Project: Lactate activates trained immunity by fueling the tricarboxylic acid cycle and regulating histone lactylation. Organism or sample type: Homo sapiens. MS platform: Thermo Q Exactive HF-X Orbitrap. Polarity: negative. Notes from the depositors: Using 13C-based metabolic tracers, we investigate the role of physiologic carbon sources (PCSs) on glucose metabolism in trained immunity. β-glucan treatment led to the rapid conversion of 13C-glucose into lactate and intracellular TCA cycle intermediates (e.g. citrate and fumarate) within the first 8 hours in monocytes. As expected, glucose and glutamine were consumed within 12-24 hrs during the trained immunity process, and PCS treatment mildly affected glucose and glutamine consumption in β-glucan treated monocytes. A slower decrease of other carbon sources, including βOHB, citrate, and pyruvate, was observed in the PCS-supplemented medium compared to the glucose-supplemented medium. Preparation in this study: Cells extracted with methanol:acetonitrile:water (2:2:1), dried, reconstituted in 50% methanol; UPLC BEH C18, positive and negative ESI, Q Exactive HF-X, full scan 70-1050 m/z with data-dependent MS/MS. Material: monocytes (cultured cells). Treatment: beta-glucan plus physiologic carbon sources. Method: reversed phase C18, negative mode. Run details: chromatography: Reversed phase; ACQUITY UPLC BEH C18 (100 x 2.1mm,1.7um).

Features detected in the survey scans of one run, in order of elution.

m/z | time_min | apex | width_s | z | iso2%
637.524 | 10.24 | 2.4e5 | 4 | 1 | 7
373.236 | 10.24 | 2.9e4 | 4 | - | -
313.078 | 10.24 | 2.3e4 | 3 | - | -
165.041 | 10.24 | 1.9e4 | 5 | - | -
883.629 | 10.24 | 1.3e4 | 9 | - | -
493.365 | 10.24 | 1.2e4 | 12 | - | -
843.540 | 10.25 | 4.8e4 | 16 | - | -
450.315 | 10.25 | 2.3e4 | 17 | - | -
818.573 | 10.25 | 1.6e4 | 5 | - | -
371.280 | 10.25 | 1.6e4 | 4 | - | -
882.626 | 10.25 | 1.4e4 | 15 | - | -
157.087 | 10.25 | 1.4e4 | 167 | - | -
313.275 | 10.25 | 1.3e4 | 4 | - | -
435.278 | 10.25 | 1.2e4 | 14 | - | -
407.283 | 10.25 | 1.0e4 | 10 | - | -
99.009 | 10.25 | 1.0e4 | 12 | - | -
377.259 | 10.26 | 1.5e5 | 5 | - | -
377.287 | 10.26 | 1.1e5 | 7 | - | -
115.921 | 10.26 | 1.1e5 | 19 | - | -
351.290 | 10.26 | 8.3e4 | 3 | 1 | -
311.168 | 10.26 | 8.2e4 | 4 | - | -
97.824 | 10.26 | 4.0e4 | 66 | - | -
355.158 | 10.26 | 3.9e4 | 3 | - | -
363.257 | 10.26 | 3.9e4 | 27 | 1 | -
122.907 | 10.26 | 3.0e4 | 3 | - | -
421.280 | 10.26 | 2.3e4 | 4 | - | -
166.970 | 10.26 | 2.2e4 | 4 | - | -
98.939 | 10.26 | 2.2e4 | 5 | - | -
129.019 | 10.26 | 2.1e4 | 44 | - | -
165.019 | 10.26 | 2.0e4 | 5 | - | -
118.051 | 10.26 | 1.9e4 | 20 | - | -
295.228 | 10.26 | 1.8e4 | 50 | - | -
457.255 | 10.26 | 1.3e4 | 4 | - | -
145.098 | 10.26 | 1.2e4 | 12 | - | -
140.978 | 10.26 | 1.2e4 | 8 | - | -
481.331 | 10.26 | 1.2e4 | 9 | - | -
152.986 | 10.26 | 9.8e3 | 7 | - | -
166.983 | 10.26 | 9.7e3 | 12 | - | -
301.238 | 10.27 | 2.3e5 | 3 | 1 | -
862.601 | 10.27 | 2.2e5 | 14 | 1 | 16
365.246 | 10.27 | 2.0e5 | 3 | 1 | -
168.949 | 10.27 | 1.9e5 | 4 | - | -
465.298 | 10.27 | 1.4e5 | 3 | 1 | -
86.174 | 10.27 | 1.3e5 | 5 | - | -
381.260 | 10.27 | 1.1e5 | 4 | 1 | 31
585.510 | 10.27 | 8.9e4 | 3 | 1 | -
193.639 | 10.27 | 8.9e4 | 5 | - | -
325.184 | 10.27 | 8.3e4 | 4 | 1 | -
323.220 | 10.27 | 8.1e4 | 3 | 1 | -
601.523 | 10.27 | 7.8e4 | 4 | 1 | -
770.516 | 10.27 | 7.7e4 | 5 | 1 | 27
752.536 | 10.27 | 5.7e4 | 4 | 1 | -
511.473 | 10.27 | 5.0e4 | 3 | 1 | -
180.985 | 10.27 | 4.7e4 | 5 | - | -
86.064 | 10.27 | 4.4e4 | 7 | - | -
297.153 | 10.27 | 4.2e4 | 4 | - | -
451.283 | 10.27 | 4.2e4 | 3 | - | -
327.290 | 10.27 | 4.0e4 | 4 | - | -
193.889 | 10.27 | 3.5e4 | 5 | - | -
550.350 | 10.27 | 3.5e4 | 3 | - | -
94.571 | 10.27 | 3.4e4 | 12 | - | -
442.166 | 10.27 | 3.2e4 | 3 | - | -
193.641 | 10.27 | 3.1e4 | 5 | - | -
125.001 | 10.27 | 3.0e4 | 5 | - | -
94.990 | 10.27 | 2.5e4 | 3 | - | -
124.007 | 10.27 | 2.3e4 | 4 | - | -
790.543 | 10.27 | 2.2e4 | 4 | - | -
819.520 | 10.27 | 2.2e4 | 4 | - | -
526.351 | 10.27 | 1.9e4 | 3 | - | -
435.288 | 10.27 | 1.9e4 | 3 | - | -
269.131 | 10.27 | 1.8e4 | 5 | - | -
154.933 | 10.27 | 1.7e4 | 5 | - | -
395.275 | 10.27 | 1.7e4 | 3 | - | -
401.291 | 10.27 | 1.7e4 | 2 | - | -
94.981 | 10.27 | 1.6e4 | 4 | - | -
737.551 | 10.27 | 1.5e4 | 4 | - | -
91.813 | 10.27 | 1.5e4 | 4 | - | -
76.843 | 10.27 | 1.4e4 | 3 | - | -
615.504 | 10.27 | 1.4e4 | 3 | - | -
116.921 | 10.27 | 1.2e4 | 8 | - | -
194.964 | 10.27 | 1.2e4 | 5 | - | -
222.158 | 10.27 | 1.1e4 | 16 | - | -
220.147 | 10.27 | 1.0e4 | 6 | - | -
152.954 | 10.27 | 9.9e3 | 3 | - | -
667.533 | 10.28 | 5.5e4 | 2 | 1 | -
103.004 | 10.28 | 2.6e4 | 6 | - | -
371.238 | 10.28 | 1.8e4 | 4 | - | -
592.865 | 10.28 | 1.5e4 | 4 | - | -
125.025 | 10.28 | 1.3e4 | 6 | - | -
743.488 | 10.28 | 1.1e4 | 7 | - | -
419.257 | 10.29 | 2.1e4 | 3 | - | -
147.030 | 10.29 | 1.3e4 | 37 | - | -
131.944 | 10.29 | 9.8e3 | 6 | - | -
412.192 | 10.29 | 9.6e3 | 3 | - | -
368.262 | 10.30 | 1.8e4 | 4 | - | -
404.284 | 10.30 | 1.1e4 | 2 | - | -
592.363 | 10.31 | 5.3e4 | 39 | 1 | -
305.240 | 10.31 | 4.1e4 | 3 | - | -
305.238 | 10.31 | 3.9e4 | 3 | - | -
305.235 | 10.31 | 1.8e4 | 2 | - | -
613.337 | 10.31 | 1.5e4 | 3 | - | -
199.098 | 10.31 | 1.2e4 | 14 | - | -
687.541 | 10.32 | 6.1e4 | 4 | 1 | -
612.353 | 10.32 | 3.9e4 | 6 | 1 | -
391.304 | 10.32 | 1.8e4 | 3 | - | -
568.362 | 10.33 | 2.1e5 | 4 | 1 | 5
88.818 | 10.33 | 3.6e4 | 3 | - | -
129.056 | 10.33 | 1.8e4 | 168 | - | -
307.264 | 10.33 | 1.5e4 | 3 | - | -
423.251 | 10.33 | 1.4e4 | 4 | - | -
360.266 | 10.33 | 1.1e4 | 3 | - | -
88.818 | 10.33 | 1.1e4 | 2 | - | -
115.921 | 10.34 | 9.6e4 | 10 | - | -
377.287 | 10.35 | 1.3e5 | 11 | - | -
818.594 | 10.35 | 6.5e4 | 17 | 1 | -
353.306 | 10.35 | 2.9e4 | 3 | - | -
343.264 | 10.35 | 2.6e4 | 7 | - | -
135.031 | 10.35 | 2.3e4 | 5 | - | -
126.905 | 10.35 | 2.3e4 | 6 | - | -
435.288 | 10.35 | 2.2e4 | 2 | - | -
394.289 | 10.35 | 2.1e4 | 11 | - | -
137.025 | 10.35 | 2.1e4 | 159 | - | -
341.270 | 10.35 | 1.9e4 | 3 | - | -
375.294 | 10.35 | 1.1e4 | 51 | - | -
349.236 | 10.36 | 2.6e5 | 4 | 1 | -
563.505 | 10.36 | 2.0e5 | 3 | 1 | -
627.540 | 10.36 | 1.8e5 | 4 | 1 | -
377.288 | 10.36 | 1.6e5 | 4 | - | -
751.532 | 10.36 | 1.4e5 | 4 | 1 | -
381.260 | 10.36 | 1.2e5 | 5 | - | -
325.184 | 10.36 | 1.1e5 | 4 | 1 | -
842.536 | 10.36 | 1.1e5 | 23 | - | -
699.499 | 10.36 | 1.1e5 | 4 | 1 | 9
339.200 | 10.36 | 9.6e4 | 5 | 1 | -
279.951 | 10.36 | 6.3e4 | 3 | - | -
377.292 | 10.36 | 5.6e4 | 5 | - | -
282.555 | 10.36 | 5.6e4 | 4 | - | -
423.260 | 10.36 | 4.8e4 | 5 | - | -
406.307 | 10.36 | 4.6e4 | 5 | - | -
390.906 | 10.36 | 4.5e4 | 8 | - | -
282.241 | 10.36 | 4.4e4 | 4 | - | -
421.280 | 10.36 | 4.4e4 | 5 | - | -
375.258 | 10.36 | 4.3e4 | 3 | - | -
297.152 | 10.36 | 3.6e4 | 5 | - | -
377.296 | 10.36 | 3.4e4 | 2 | - | -
779.565 | 10.36 | 3.2e4 | 12 | - | -
881.521 | 10.36 | 3.2e4 | 5 | - | -
506.324 | 10.36 | 2.9e4 | 3 | - | -
81.000 | 10.36 | 2.8e4 | 4 | - | -
625.562 | 10.36 | 2.8e4 | 11 | - | -
379.304 | 10.36 | 2.8e4 | 6 | - | -
558.320 | 10.36 | 2.7e4 | 2 | - | -
646.427 | 10.36 | 2.5e4 | 2 | - | -
144.924 | 10.36 | 2.5e4 | 4 | - | -
641.519 | 10.36 | 2.4e4 | 4 | - | -
208.977 | 10.36 | 2.4e4 | 5 | - | -
371.238 | 10.36 | 2.2e4 | 5 | - | -
737.551 | 10.36 | 1.8e4 | 6 | - | -
488.314 | 10.36 | 1.8e4 | 2 | - | -
780.558 | 10.36 | 1.7e4 | 6 | - | -
750.531 | 10.36 | 1.7e4 | 5 | - | -
786.548 | 10.36 | 1.6e4 | 5 | - | -
83.060 | 10.36 | 1.6e4 | 2 | - | -
245.139 | 10.36 | 1.5e4 | 6 | - | -
239.077 | 10.36 | 1.4e4 | 5 | - | -
395.275 | 10.36 | 1.4e4 | 5 | - | -
172.098 | 10.36 | 1.4e4 | 20 | - | -
94.572 | 10.36 | 1.3e4 | 4 | - | -
137.036 | 10.36 | 1.3e4 | 15 | - | -
435.295 | 10.36 | 1.2e4 | 6 | - | -
420.283 | 10.36 | 1.2e4 | 3 | - | -
484.284 | 10.36 | 1.2e4 | 5 | - | -
194.964 | 10.36 | 1.1e4 | 6 | - | -
152.035 | 10.36 | 1.1e4 | 24 | - | -
719.570 | 10.36 | 1.0e4 | 4 | - | -
691.539 | 10.37 | 2.6e5 | 6 | 1 | 13
168.949 | 10.37 | 2.0e5 | 5 | - | -
377.260 | 10.37 | 1.9e5 | 5 | - | -
817.505 | 10.37 | 1.8e5 | 5 | - | -
70.314 | 10.37 | 1.7e5 | 4 | - | -
311.168 | 10.37 | 1.2e5 | 4 | 1 | -
70.564 | 10.37 | 1.1e5 | 4 | - | -
122.907 | 10.37 | 8.2e4 | 4 | - | -
265.148 | 10.37 | 5.6e4 | 5 | - | -
94.571 | 10.37 | 4.5e4 | 5 | - | -
125.001 | 10.37 | 4.5e4 | 5 | - | -
383.257 | 10.37 | 4.3e4 | 4 | - | -
231.932 | 10.37 | 3.9e4 | 5 | - | -
377.231 | 10.37 | 3.9e4 | 6 | - | -
819.511 | 10.37 | 3.7e4 | 3 | - | -
187.942 | 10.37 | 3.7e4 | 3 | - | -
70.565 | 10.37 | 3.6e4 | 4 | - | -
154.933 | 10.37 | 3.4e4 | 2 | - | -
351.290 | 10.37 | 3.3e4 | 4 | - | -
381.173 | 10.37 | 3.2e4 | 4 | - | -
317.225 | 10.37 | 2.9e4 | 2 | - | -
377.314 | 10.37 | 2.7e4 | 4 | - | -
909.552 | 10.37 | 2.6e4 | 9 | - | -
171.066 | 10.37 | 2.2e4 | 35 | - | -
381.276 | 10.37 | 2.0e4 | 5 | - | -
